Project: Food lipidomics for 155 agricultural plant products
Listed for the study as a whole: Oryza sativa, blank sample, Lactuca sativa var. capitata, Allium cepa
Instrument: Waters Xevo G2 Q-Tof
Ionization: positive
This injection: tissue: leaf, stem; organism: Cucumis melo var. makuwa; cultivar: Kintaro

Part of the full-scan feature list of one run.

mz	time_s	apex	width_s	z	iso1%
954.918	695	4.4e2	2	-	-
142.121	695	3.7e2	2	-	-
712.478	695	3.4e2	2	1	28
156.140	696	4.2e2	3	-	-
982.941	696	4.2e2	5	1	80
688.492	696	8.7e2	3	-	-
536.433	696	8.0e2	2	-	-
167.034	696	4.7e2	5	-	-
371.315	696	3.6e2	2	-	-
338.337	696	5.2e2	3	-	-
142.124	696	4.2e2	3	-	-
932.929	696	3.9e2	3	-	-
183.150	697	8.4e2	12	-	-
149.020	697	4.9e2	2	-	-
279.158	698	5.1e2	5	-	-
893.553	698	4.9e2	4	-	-
156.135	698	4.8e2	3	-	-
892.529	698	8.7e2	2	-	-
155.121	698	6.1e2	5	-	-
536.451	698	5.5e2	2	-	-
872.577	698	5.4e2	3	-	-
895.549	698	4.5e2	3	-	-
213.186	698	4.2e2	2	-	-
778.533	698	3.7e2	7	-	-
983.913	698	3.6e2	4	-	-
712.496	698	7.0e2	2	-	-
158.158	698	3.9e2	3	-	-
712.483	699	6.6e2	2	-	-
338.343	699	5.8e2	3	-	-
199.166	699	4.7e2	3	-	-
780.557	699	3.7e2	4	-	-
188.957	699	8.4e2	4	-	-
893.521	699	4.2e2	2	-	-
693.455	699	4.7e2	1	-	-
427.378	700	6.2e2	8	-	-
436.337	700	3.5e2	2	-	-
688.496	700	8.8e2	3	-	-
155.113	700	6.6e2	1	-	-
712.463	700	5.1e2	1	-	-
169.129	700	1.3e3	2	-	-
688.482	700	1.0e3	4	-	-
716.522	700	4.2e2	2	-	-
894.543	701	4.0e2	4	-	-
871.573	701	1.0e3	2	-	-
139.121	701	6.4e2	6	-	-
137.110	701	5.1e2	2	-	-
690.518	701	4.3e2	3	-	-
129.108	701	3.4e2	3	-	-
694.444	701	3.8e2	2	-	-
171.148	701	5.8e2	3	-	-
188.955	702	4.9e2	2	-	-
142.125	702	3.5e2	5	-	-
301.216	702	5.7e2	2	-	-
155.117	702	6.3e2	2	-	-
693.444	702	3.9e2	2	-	-
872.595	702	3.4e2	3	-	-
147.936	703	5.8e2	3	-	-
427.385	703	4.9e2	2	-	-
171.142	703	4.9e2	1	-	-
714.509	703	5.8e2	4	-	-
712.495	703	4.4e2	2	-	-
427.363	703	5.7e2	4	-	-
147.929	704	9.8e2	3	-	-
427.375	704	6.5e2	2	-	-
139.120	704	4.2e2	2	-	-
450.362	704	3.7e2	4	-	-
142.121	704	3.4e2	2	-	-
756.560	704	4.3e2	2	-	-
894.522	704	3.7e2	7	-	-
338.338	704	3.9e2	4	-	-
128.108	705	1.0e3	26	-	-
149.023	705	8.4e2	4	-	-
710.470	705	3.7e2	1	-	-
892.537	705	4.7e2	2	-	-
190.958	705	1.0e3	16	-	-
183.147	705	6.4e2	6	-	-
139.127	705	4.6e2	3	-	-
167.035	705	3.6e2	4	-	-
129.103	706	5.1e2	3	-	-
125.098	706	3.9e2	2	-	-
139.044	706	3.4e2	1	-	-
118.085	706	3.8e2	2	-	-
710.484	706	3.5e2	3	-	-
139.123	706	5.3e2	5	-	-
111.094	706	8.5e2	2	-	-
1024.964	706	4.4e2	6	-	-
714.508	707	5.2e2	2	-	-
170.129	707	1.5e3	16	-	-
155.116	707	8.6e2	5	-	-
871.573	708	1.2e3	4	-	-
1023.975	708	8.9e2	3	-	-
712.479	708	5.8e2	3	-	-
279.160	708	4.9e2	4	-	-
156.138	708	4.3e2	1	-	-
111.092	708	1.1e3	2	-	-
690.504	708	7.3e2	2	1	19
392.307	708	6.4e2	1	-	-
129.102	708	4.9e2	3	-	-
1022.961	709	1.2e3	3	1	69
199.167	709	7.2e2	2	-	-
892.546	709	5.2e2	2	-	-
188.958	709	1.1e3	6	-	-
129.105	709	6.3e2	3	-	-
872.585	709	6.2e2	2	-	-
392.283	709	5.2e2	5	-	-
536.429	709	4.5e2	2	-	-
1064.982	709	3.6e2	2	-	-
714.491	710	4.9e2	2	-	-
1023.964	710	9.7e2	2	-	-
207.161	711	6.1e2	2	-	-
137.106	711	3.4e2	1	-	-
1023.944	711	5.8e2	3	-	-
125.108	711	6.6e2	12	-	-
151.118	711	6.4e2	3	-	-
111.084	711	5.7e2	4	-	-
710.476	711	3.5e2	6	-	-
450.357	712	3.5e2	2	-	-
183.148	712	7.9e2	5	-	-
128.105	712	1.0e3	2	-	-
688.482	712	8.8e2	3	-	-
690.487	712	6.4e2	2	-	-
894.539	712	4.4e2	2	-	-
716.525	712	3.5e2	4	-	-
151.122	713	4.8e2	6	-	-
893.558	713	3.8e2	2	-	-
142.121	713	4.7e2	8	-	-
693.446	713	7.9e2	4	-	-
129.099	713	6.9e2	1	-	-
872.589	713	5.7e2	2	-	-
199.166	713	4.8e2	1	-	-
207.165	714	3.4e2	2	-	-
427.382	714	6.4e2	3	-	-
392.292	714	4.9e2	5	-	-
199.172	714	4.2e2	2	-	-
873.572	714	3.5e2	2	-	-
712.488	715	5.4e2	4	-	-
450.369	715	4.4e2	2	-	-
279.165	715	3.3e2	2	-	-
968.956	715	4.5e2	2	-	-
907.492	715	5.0e2	1	-	-
690.506	715	5.0e2	2	-	-
167.034	715	3.9e2	4	-	-
116.105	715	3.6e2	2	-	-
207.160	716	7.5e2	1	-	-
151.122	716	4.8e2	2	-	-
969.945	716	3.7e2	4	-	-
688.494	716	8.3e2	3	1	51
536.443	716	5.0e2	2	-	-
139.123	716	5.3e2	3	-	-
129.102	717	5.2e2	6	-	-
183.151	717	8.6e2	1	-	-
671.449	717	6.1e2	1	-	-
338.338	717	3.9e2	4	-	-
688.484	718	6.9e2	2	-	-
171.151	718	5.9e2	7	-	-
872.574	718	5.2e2	5	-	-
892.554	718	3.8e2	4	-	-
690.519	718	4.5e2	3	-	-
149.023	719	8.6e2	4	-	-
536.425	719	5.4e2	2	-	-
112.098	719	4.0e2	3	-	-
128.106	720	6.1e2	2	-	-
125.114	720	5.6e2	2	-	-
155.118	720	7.1e2	12	-	-
427.371	720	3.9e2	4	-	-
688.488	720	7.5e2	2	-	-
147.932	721	1.2e3	23	-	-
688.478	721	8.0e2	2	-	-
893.541	721	5.9e2	5	-	-
151.125	721	4.7e2	7	-	-
717.452	721	4.1e2	2	-	-
190.958	721	9.2e2	10	-	-
688.514	721	6.0e2	2	-	-
139.120	721	5.0e2	4	-	-
690.500	721	6.8e2	2	-	-
536.445	721	3.8e2	4	-	-
125.107	722	5.7e2	9	-	-
156.138	722	4.8e2	7	-	-
149.025	722	9.3e2	2	-	-
710.452	722	4.7e2	2	-	-
693.438	722	3.8e2	4	-	-
170.155	722	3.4e2	3	-	-
536.415	723	3.8e2	2	-	-
450.352	723	4.0e2	8	-	-
219.171	723	3.9e2	3	-	-
158.155	723	3.6e2	7	-	-
409.382	723	7.6e2	3	-	-
690.493	723	5.4e2	2	-	-
129.105	723	4.6e2	2	-	-
188.958	724	1.1e3	8	-	-
183.148	724	7.3e2	7	-	-
688.488	724	8.9e2	2	-	-
199.167	724	3.6e2	3	-	-
149.021	724	1.3e3	4	-	-
536.438	724	3.7e2	2	-	-
137.106	724	3.5e2	7	-	-
536.449	725	3.5e2	2	-	-
151.124	725	9.9e2	2	-	-
199.171	725	6.0e2	7	-	-
279.156	725	5.6e2	7	-	-
712.486	725	5.1e2	3	-	-
155.110	725	4.4e2	2	-	-
142.122	725	5.4e2	3	-	-
671.450	725	4.8e2	2	-	-
139.116	725	3.4e2	2	-	-
871.575	726	1.1e3	6	-	-
171.148	726	7.8e2	4	-	-
392.285	726	6.2e2	3	-	-
279.160	726	3.6e2	2	-	-
409.374	727	9.5e2	1	-	-
170.129	727	1.3e3	6	1	16
693.431	727	4.1e2	2	-	-
188.955	728	7.9e2	2	-	-
871.559	728	7.0e2	2	-	-
129.109	728	4.1e2	2	-	-
894.555	728	3.8e2	2	-	-
207.159	728	5.2e2	1	-	-
689.492	728	4.5e2	2	-	-
690.501	728	7.4e2	2	-	-
893.540	728	5.3e2	5	-	-
158.151	729	6.6e2	1	-	-
151.124	729	4.5e2	2	-	-
410.378	729	3.3e2	2	-	-
149.023	729	1.1e3	17	-	-
710.480	729	4.0e2	3	-	-
756.556	729	3.8e2	1	-	-
689.506	729	6.2e2	2	-	-
536.442	729	5.5e2	2	-	-
714.502	729	3.7e2	2	-	-
758.564	729	3.5e2	2	-	-
409.384	729	8.9e2	3	-	-
183.148	729	7.7e2	4	-	-
712.481	729	4.9e2	4	-	-
149.931	730	1.2e3	7	-	-
183.154	730	6.0e2	3	-	-
147.930	730	1.1e3	3	-	-
392.284	730	6.0e2	2	-	-
151.121	730	6.2e2	3	-	-
871.554	730	5.8e2	2	-	-
427.374	731	4.3e2	3	-	-
536.426	732	5.1e2	1	-	-
279.159	732	4.5e2	4	-	-
301.210	732	3.8e2	2	-	-
137.108	732	3.6e2	4	-	-
301.220	732	5.2e2	3	-	-
142.121	732	4.3e2	3	-	-
114.091	733	8.4e2	13	-	-
894.564	733	5.1e2	1	-	-
171.148	733	4.9e2	3	-	-
690.512	733	3.6e2	2	-	-
871.572	733	9.0e2	11	1	57
714.498	733	3.8e2	1	-	-
409.376	733	7.8e2	6	-	-
190.957	733	7.8e2	9	-	-
691.506	733	4.8e2	4	-	-
139.124	734	5.5e2	6	-	-
450.351	734	4.4e2	3	-	-
756.541	734	4.6e2	1	-	-
188.959	734	8.2e2	8	-	-
251.186	734	3.6e2	2	-	-
129.102	734	6.1e2	4	-	-
893.546	734	5.6e2	2	-	-
155.117	734	5.0e2	3	-	-
301.216	735	5.3e2	2	-	-
158.153	735	3.3e2	3	-	-
170.133	735	8.2e2	3	-	-
183.149	735	7.3e2	4	-	-
125.108	735	5.8e2	8	-	-
392.284	735	5.3e2	2	-	-
427.374	735	6.7e2	6	-	-
758.575	735	6.0e2	2	-	-
171.145	736	5.0e2	2	-	-
712.488	736	5.0e2	3	-	-
219.175	736	4.1e2	2	-	-
137.099	737	4.0e2	2	-	-
199.169	737	4.3e2	2	-	-
690.507	737	6.1e2	2	-	-
114.089	737	5.8e2	1	-	-
188.956	737	9.6e2	3	-	-
190.960	737	8.2e2	3	-	-
171.147	737	6.0e2	2	-	-
142.123	737	4.1e2	6	-	-
301.215	738	6.2e2	3	-	-
139.123	738	5.8e2	4	-	-
893.543	738	5.2e2	2	-	-
427.383	738	4.6e2	3	-	-
690.494	738	4.6e2	1	-	-
183.144	739	5.8e2	2	-	-
536.433	739	3.6e2	6	-	-
190.961	739	6.7e2	2	-	-
125.108	739	5.3e2	4	-	-
207.161	739	4.0e2	2	-	-
712.493	739	3.3e2	2	-	-
142.124	739	5.0e2	1	-	-
171.151	739	4.4e2	2	-	-
137.105	739	3.4e2	2	-	-
158.153	740	4.6e2	2	-	-
689.491	740	5.0e2	6	-	-
714.488	740	4.3e2	4	-	-
690.502	740	6.2e2	6	-	-
171.145	740	6.6e2	4	-	-
151.123	740	6.4e2	4	-	-
156.142	740	3.7e2	4	-	-
712.504	741	4.8e2	2	-	-
183.150	742	8.3e2	5	-	-
190.957	742	7.3e2	2	-	-
207.156	742	5.0e2	3	-	-
894.528	742	7.2e2	2	-	-
301.211	742	5.9e2	5	-	-
128.111	742	4.2e2	2	-	-
716.513	742	6.1e2	1	-	-
118.087	742	4.3e2	5	-	-
691.521	742	3.4e2	2	-	-
714.508	743	4.0e2	3	-	-
871.562	743	6.8e2	2	-	-
712.483	743	3.8e2	2	-	-
688.489	744	1.0e3	9	-	-
142.123	744	4.8e2	2	-	-
301.217	744	4.7e2	3	-	-
207.161	744	3.7e2	5	-	-
114.092	744	9.7e2	8	-	-
139.122	744	6.3e2	6	-	-
893.536	745	5.8e2	4	-	-
170.155	745	3.3e2	4	-	-
427.380	745	5.2e2	4	-	-
872.578	745	4.9e2	3	-	-
171.149	745	5.7e2	4	-	-
170.129	746	1.5e3	30	-	-
142.121	746	6.0e2	2	-	-
188.958	746	9.1e2	7	-	-
190.959	746	8.7e2	6	-	-
114.088	746	5.5e2	1	-	-
536.430	746	5.0e2	1	-	-
114.094	746	5.8e2	3	-	-
279.158	746	4.4e2	7	-	-
450.359	746	3.9e2	2	-	-
714.520	746	3.5e2	2	-	-
125.107	746	8.5e2	10	-	-
167.037	746	3.7e2	3	-	-
894.560	746	3.7e2	4	-	-
111.092	747	1.3e3	16	-	-
147.931	747	1.1e3	25	-	-
118.085	747	3.8e2	4	-	-
894.542	747	3.4e2	4	-	-
156.139	747	4.5e2	6	-	-
872.570	747	4.0e2	4	-	-
690.520	747	3.6e2	2	-	-
536.436	747	5.4e2	3	-	-
129.101	747	3.8e2	4	-	-
199.169	747	3.5e2	2	-	-
690.507	748	6.8e2	5	-	-
301.208	748	5.6e2	2	-	-
188.201	748	4.5e2	2	-	-
873.587	748	3.4e2	1	-	-
715.482	748	5.8e2	2	-	-
151.124	749	5.6e2	9	-	-
301.213	749	4.2e2	3	-	-
908.532	749	3.5e2	3	-	-
871.579	749	8.6e2	5	-	-
712.493	749	5.6e2	4	-	-
688.492	750	7.7e2	2	-	-
155.117	750	7.0e2	8	-	-
142.126	750	3.9e2	4	-	-
156.137	750	3.4e2	2	-	-
573.492	750	3.3e2	1	-	-
114.094	750	9.6e2	2	-	-
183.150	750	6.0e2	2	-	-
199.175	750	3.9e2	2	-	-
183.147	750	8.6e2	6	-	-
219.178	750	4.4e2	2	-	-
871.572	751	7.1e2	1	-	-
693.447	751	5.2e2	2	-	-
758.557	751	4.3e2	4	-	-
301.217	751	4.2e2	3	-	-
427.375	752	6.1e2	6	-	-
149.024	752	8.1e2	13	-	-
188.962	752	6.5e2	4	-	-
219.171	752	5.5e2	1	-	-
450.348	752	4.1e2	1	-	-
392.288	752	5.7e2	1	-	-
694.459	752	4.3e2	2	-	-
715.431	752	4.0e2	2	-	-
710.471	753	6.1e2	1	-	-
450.359	753	4.8e2	2	-	-
199.170	753	3.8e2	3	-	-
129.104	753	5.6e2	4	-	-
712.501	753	5.4e2	2	-	-
893.552	753	3.3e2	3	-	-
149.022	754	8.6e2	2	-	-
142.123	754	4.0e2	2	-	-
171.147	754	7.0e2	2	-	-
714.508	755	6.5e2	2	-	-
199.167	755	6.1e2	1	-	-
688.489	755	1.1e3	3	1	38
872.569	755	5.1e2	3	-	-
123.931	756	4.7e2	2	-	-
693.429	756	4.4e2	2	-	-
695.459	756	3.9e2	5	-	-
156.118	756	3.7e2	2	-	-
712.489	756	6.2e2	2	1	27
